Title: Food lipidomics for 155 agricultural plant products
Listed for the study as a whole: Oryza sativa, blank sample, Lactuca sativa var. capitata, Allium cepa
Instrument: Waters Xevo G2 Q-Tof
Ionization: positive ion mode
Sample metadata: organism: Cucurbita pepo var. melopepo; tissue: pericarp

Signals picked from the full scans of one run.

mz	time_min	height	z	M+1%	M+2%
583.395	1.57	5.8e2	-	-	-
301.213	1.57	5.1e2	-	-	-
207.162	1.57	3.5e2	-	-	-
423.318	1.57	3.5e2	-	-	-
197.000	1.57	7.3e2	-	-	-
602.431	1.57	4.0e2	-	-	-
522.348	1.57	2.5e2	-	-	-
316.283	1.58	1.2e3	-	-	-
197.006	1.59	5.7e2	-	-	-
533.368	1.59	4.2e2	-	-	-
546.375	1.59	3.9e2	-	-	-
538.307	1.59	2.6e2	-	-	-
583.412	1.59	1.1e3	-	-	-
182.988	1.59	6.1e2	-	-	-
181.085	1.59	3.3e2	-	-	-
600.407	1.59	2.5e2	-	-	-
521.340	1.60	5.9e2	-	-	-
618.417	1.60	2.5e2	-	-	-
197.003	1.60	6.4e2	-	-	-
618.430	1.60	4.9e2	-	-	-
301.208	1.60	3.4e2	-	-	-
537.312	1.60	7.4e2	-	-	-
301.221	1.60	5.6e2	-	-	-
584.427	1.60	3.6e2	-	-	-
602.415	1.61	7.4e2	-	-	-
533.355	1.61	4.6e2	-	-	-
199.168	1.61	4.4e2	-	-	-
354.267	1.61	3.9e2	-	-	-
144.987	1.61	6.3e2	-	-	-
181.123	1.61	4.2e2	-	-	-
298.277	1.62	5.7e2	-	-	-
522.345	1.62	3.2e2	-	-	-
149.932	1.62	9.6e2	-	-	-
403.235	1.62	4.2e2	-	-	-
167.034	1.62	3.3e2	-	-	-
171.155	1.62	3.2e2	-	-	-
146.981	1.63	5.9e2	-	-	-
284.342	1.63	2.8e2	-	-	-
602.435	1.63	3.6e2	-	-	-
188.960	1.64	8.8e2	-	-	-
